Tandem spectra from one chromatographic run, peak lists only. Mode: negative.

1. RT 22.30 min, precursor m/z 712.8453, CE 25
mz	Intensity [%]
81.9462	5
112.9850	19
174.9563	20
205.0907	6
214.0528	22
249.8338	7
288.9366	8
304.9158	100
372.9053	15
382.8800	7
440.8325	18
508.8198	12

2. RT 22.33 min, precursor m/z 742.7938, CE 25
mz	Intensity [%]
102.9561	36
112.9851	95
141.0271	32
166.0574	32
168.8265	28
278.9180	43
301.9068	67
408.8747	45
451.3167	31
538.8323	100
680.4216	33

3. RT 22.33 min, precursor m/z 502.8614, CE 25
mz	Intensity [%]
135.8929	3
166.1495	3
174.9560	51
215.9653	3
278.9163	4
304.9154	100
304.9543	6
342.1483	3
366.8961	8
434.8733	12
434.9584	3

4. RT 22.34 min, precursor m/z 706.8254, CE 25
mz	Intensity [%]
79.0392	8
102.9560	11
112.9851	26
174.9560	25
288.9416	9
304.9154	100
371.7955	10
434.8737	99
502.8741	10
570.7892	13

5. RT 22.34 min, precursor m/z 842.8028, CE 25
mz	Intensity [%]
112.9850	55
140.1768	25
160.0388	26
174.8367	26
245.0421	26
304.9155	62
434.8769	100
570.7872	44

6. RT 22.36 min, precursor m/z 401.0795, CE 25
mz	Intensity [%]
112.9848	73
174.9561	18
196.8837	17
213.8730	21
213.8912	21
248.9009	77
264.8762	31
264.9365	49
270.8830	16
307.0214	18
313.1013	46
331.1097	100
333.0054	25
357.0891	76

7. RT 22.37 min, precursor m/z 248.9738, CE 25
mz	Intensity [%]
112.9849	81
152.9176	3
180.9110	88
180.9727	2
198.9220	6
220.9073	2
248.9740	100

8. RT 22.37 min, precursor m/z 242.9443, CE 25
mz	Intensity [%]
146.9608	27
174.9559	100

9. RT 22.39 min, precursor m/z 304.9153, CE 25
mz	Intensity [%]
146.9608	17
174.9559	100
304.9151	3

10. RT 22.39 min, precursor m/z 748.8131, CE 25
mz	Intensity [%]
112.9850	50
146.9028	13
267.0110	16
278.9156	21
408.8727	100
476.8624	63

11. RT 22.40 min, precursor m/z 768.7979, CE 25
mz	Intensity [%]
112.9853	40
174.9557	30
248.7362	21
287.9658	25
304.9151	100
419.8901	19
434.8738	61
564.8336	39

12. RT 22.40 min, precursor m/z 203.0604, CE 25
mz	Intensity [%]
114.9381	4
118.9656	10
156.9991	4
158.9975	4
161.0130	100
175.0655	2
201.0449	3
203.0602	23

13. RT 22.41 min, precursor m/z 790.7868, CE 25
mz	Intensity [%]
112.9850	100
126.9060	30
174.9565	34
262.9021	32
304.9160	78
450.8602	41

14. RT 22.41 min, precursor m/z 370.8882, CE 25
mz	Intensity [%]
126.9035	17
166.9242	100
174.9562	54
213.0276	17
234.9129	24
302.8409	27
326.8946	16

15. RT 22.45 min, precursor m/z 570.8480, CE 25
mz	Intensity [%]
112.9846	4
174.9558	36
194.1957	3
217.7459	3
304.9153	100
310.8683	3
366.8964	5
434.8750	36

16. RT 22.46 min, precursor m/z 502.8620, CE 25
mz	Intensity [%]
169.7878	3
174.9560	42
236.9371	2
301.9469	3
304.9153	100
366.8969	5
434.8750	13

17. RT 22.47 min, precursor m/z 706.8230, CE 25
mz	Intensity [%]
112.9852	22
174.9567	21
304.9150	100
337.7085	6
434.8746	82
570.7900	10

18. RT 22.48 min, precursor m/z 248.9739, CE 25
mz	Intensity [%]
112.9850	92
152.9175	3
180.9110	94
180.9732	3
198.9216	7
220.9077	3
248.9741	100

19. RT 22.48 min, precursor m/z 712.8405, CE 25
mz	Intensity [%]
102.9560	8
106.0666	6
112.9849	21
174.9557	27
215.1129	8
304.9153	100
327.3813	6
372.9031	17
419.4482	7
440.8328	18
508.8166	20

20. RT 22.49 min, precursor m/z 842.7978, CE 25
mz	Intensity [%]
85.8874	19
112.9848	38
154.1225	22
304.9167	79
348.4293	22
351.7311	28
434.8746	100
470.0018	21

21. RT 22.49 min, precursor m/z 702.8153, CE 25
mz	Intensity [%]
77.0468	29
102.9565	41
112.9848	83
174.9555	55
217.9039	36
250.9162	29
278.9166	47
294.8870	72
304.9152	100
430.8716	36
588.5939	31

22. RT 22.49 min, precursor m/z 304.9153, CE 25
mz	Intensity [%]
146.9608	17
174.9559	100
304.9153	4

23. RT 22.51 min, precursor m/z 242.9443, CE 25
mz	Intensity [%]
146.9608	28
174.9560	100

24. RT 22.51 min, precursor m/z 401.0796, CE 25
mz	Intensity [%]
112.9851	97
174.9566	22
214.1362	31
214.1563	27
215.0356	21
248.9025	67
264.8779	18
264.9370	42
286.9573	22
313.1006	40
331.1094	100
333.0041	26
350.8735	23
357.0909	70

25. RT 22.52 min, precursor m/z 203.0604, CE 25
mz	Intensity [%]
114.9382	5
118.9654	9
146.9606	2
156.9984	4
158.9976	5
161.0130	100
175.0647	3
203.0602	25

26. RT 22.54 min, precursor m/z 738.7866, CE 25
mz	Intensity [%]
112.9850	100
174.9561	62
398.8488	46
518.8368	44

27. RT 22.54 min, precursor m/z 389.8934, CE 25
mz	Intensity [%]
85.1101	19
148.9666	22
174.9550	29
191.9465	100
321.9029	32
354.2744	23

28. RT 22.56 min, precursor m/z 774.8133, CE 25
mz	Intensity [%]
76.0309	13
112.9844	32
126.1436	13
154.8585	14
174.9570	24
217.9053	20
232.2071	15
304.9145	93
372.9006	16
434.8736	100
458.8698	16
502.8655	26
511.0143	15

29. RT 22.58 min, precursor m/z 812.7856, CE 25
mz	Intensity [%]
112.9853	100
209.8547	33
251.9373	36
278.2588	34
356.2714	39
394.2014	44
582.3261	42

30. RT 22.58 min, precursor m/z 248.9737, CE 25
mz	Intensity [%]
112.9850	86
152.9173	3
180.9107	80
180.9726	2
198.9216	6
215.2620	2
220.9079	3
248.9740	100

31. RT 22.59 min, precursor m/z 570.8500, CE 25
mz	Intensity [%]
112.9851	4
174.9558	37
218.7717	3
304.9150	100
310.8715	2
319.0616	3
366.8971	3
434.8744	32

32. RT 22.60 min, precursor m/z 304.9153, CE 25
mz	Intensity [%]
146.9608	17
174.9559	100
304.9150	3

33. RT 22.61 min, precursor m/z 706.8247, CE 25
mz	Intensity [%]
112.9848	25
174.9563	28
216.0552	7
261.0942	7
304.9152	100
361.8661	6
434.8754	76
524.8008	6
570.7876	10
670.6574	7

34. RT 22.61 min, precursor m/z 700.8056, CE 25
mz	Intensity [%]
112.9850	38
174.9562	35
214.8096	25
301.9031	12
304.9153	100
434.8746	49
516.9908	12
564.8367	17

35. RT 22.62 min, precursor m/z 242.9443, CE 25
mz	Intensity [%]
146.9608	25
174.9560	100

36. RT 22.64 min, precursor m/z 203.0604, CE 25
mz	Intensity [%]
114.9384	5
118.9655	8
146.9608	3
156.9988	4
158.9971	6
161.0130	100
175.0655	3
201.0450	3
203.0604	24

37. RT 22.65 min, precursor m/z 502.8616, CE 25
mz	Intensity [%]
84.8686	2
87.9078	3
166.8457	2
174.9561	46
215.9304	2
278.9171	3
304.9150	100
434.8745	10

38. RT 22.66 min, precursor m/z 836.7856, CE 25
mz	Intensity [%]
101.0618	37
112.9847	50
119.8595	31
181.1618	32
301.9519	49
304.9166	100
434.8755	68
564.8345	75

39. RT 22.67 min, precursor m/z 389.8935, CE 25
mz	Intensity [%]
174.9561	34
191.9465	100
264.8573	25
321.9069	30

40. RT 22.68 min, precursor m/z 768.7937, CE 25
mz	Intensity [%]
102.9564	18
112.9851	45
174.9570	38
304.9148	100
376.4110	18
434.8748	56
564.8417	18

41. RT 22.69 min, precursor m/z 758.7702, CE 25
mz	Intensity [%]
79.9373	31
102.9563	45
112.9851	100
165.0455	41
304.9162	86
393.4532	37
418.8932	51

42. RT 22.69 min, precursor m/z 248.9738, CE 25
mz	Intensity [%]
112.9850	80
152.9169	3
180.9107	66
180.9731	2
198.9220	5
220.9095	2
248.9740	100

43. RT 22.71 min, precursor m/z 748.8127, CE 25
mz	Intensity [%]
85.9258	13
112.9850	35
128.1264	12
136.0837	13
174.9564	15
408.8728	100
476.8612	40
528.8228	14
544.7833	17

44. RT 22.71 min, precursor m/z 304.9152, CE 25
mz	Intensity [%]
146.9608	17
174.9559	100
304.9146	3

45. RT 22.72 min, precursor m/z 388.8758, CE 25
mz	Intensity [%]
148.1353	8
174.9562	100
196.8851	9
213.7618	28
252.9121	14
266.2152	9
276.8961	14
301.9010	17

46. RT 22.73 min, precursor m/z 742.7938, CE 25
mz	Intensity [%]
112.9849	76
213.8386	42
278.9151	41
408.8751	32
417.3414	19
538.8312	100

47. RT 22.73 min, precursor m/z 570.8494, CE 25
mz	Intensity [%]
139.8847	2
174.9559	30
212.8718	2
231.9745	2
278.9183	3
288.9404	4
304.9152	100
310.8716	3
366.8974	5
382.7061	2
434.8734	37

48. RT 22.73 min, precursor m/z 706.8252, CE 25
mz	Intensity [%]
81.0865	6
112.9848	14
173.8570	7
174.9562	27
216.0729	11
226.2609	6
304.9151	100
346.0264	6
418.0290	6
434.8739	83
440.8283	7
502.8695	7
529.9110	7

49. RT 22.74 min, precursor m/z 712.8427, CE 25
mz	Intensity [%]
112.9849	18
145.0001	7
174.9559	23
288.9383	9
304.9151	100
349.9966	6
372.9033	11
440.8325	17
508.8141	14
512.6820	6

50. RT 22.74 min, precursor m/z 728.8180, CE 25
mz	Intensity [%]
102.9562	36
104.8620	22
112.9852	86
174.9564	42
304.9159	100
388.8913	34
456.8777	35
711.2578	27

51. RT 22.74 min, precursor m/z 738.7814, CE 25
mz	Intensity [%]
112.9849	100
174.9557	57
268.1652	27
419.1487	31
685.7303	36

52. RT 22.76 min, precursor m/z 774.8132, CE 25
mz	Intensity [%]
112.9851	36
164.9449	17
174.9562	36
189.0029	17
195.2190	16
214.2115	50
236.0350	14
282.9575	14
289.3051	14
304.9159	83
434.8742	100
440.8314	21
502.8621	27
570.7932	18

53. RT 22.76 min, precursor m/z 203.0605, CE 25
mz	Intensity [%]
114.9382	4
118.9659	9
146.9608	2
156.9989	4
158.9971	5
161.0130	100
201.0437	3
203.0601	23

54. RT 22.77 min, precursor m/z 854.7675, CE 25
mz	Intensity [%]
84.0933	63
102.9570	73
112.9853	65
115.9776	58
126.9260	57
126.9389	72
174.9556	76
189.0301	69
216.9790	100
288.9475	63
514.8332	73
516.6899	61
708.5630	79

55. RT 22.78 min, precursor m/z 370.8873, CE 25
mz	Intensity [%]
166.9236	100
174.9560	49
217.9077	13
234.9133	33
255.1474	15
302.8465	15

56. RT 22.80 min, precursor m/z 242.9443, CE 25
mz	Intensity [%]
146.9608	26
174.9559	100

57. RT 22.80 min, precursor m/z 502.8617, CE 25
mz	Intensity [%]
76.1054	2
79.9299	2
138.0402	2
146.9601	2
174.9560	48
215.1255	4
215.1482	5
276.9195	3
301.9082	3
304.9150	100
337.6679	3
366.8933	5
434.8738	14

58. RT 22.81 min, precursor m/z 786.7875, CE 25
mz	Intensity [%]
112.9847	100
174.9541	99
242.9433	54
376.6562	47
446.8447	85

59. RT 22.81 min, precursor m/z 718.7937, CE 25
mz	Intensity [%]
112.9850	76
174.9562	100
242.9447	82
304.9138	62
310.9339	41
378.8623	57
378.9197	34
439.3924	26
442.5147	26
446.8495	84
514.8427	30
592.9681	27
661.0277	30

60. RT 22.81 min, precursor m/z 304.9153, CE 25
mz	Intensity [%]
146.9608	17
174.9559	100
304.9153	4

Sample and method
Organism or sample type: Homo sapiens
MS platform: ABI Sciex 6600 TripleTOF
Study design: Untargeted metabolomics of wild-type and circLARP2-deficient (CRISPR knockout) PLC hepatocellular carcinoma cells. The study asks how loss of this circular RNA changes cellular metabolism and lipid content.
Sample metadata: material: Cultured cells; strain: PLC/PRF/5 (PLC) hepatocellular carcinoma cell line; genotype: circLARP2 knockout; chromatography: HILIC; ACQUITY UPLC BEH Amide (100 x 2.1mm,1.7um)
Project: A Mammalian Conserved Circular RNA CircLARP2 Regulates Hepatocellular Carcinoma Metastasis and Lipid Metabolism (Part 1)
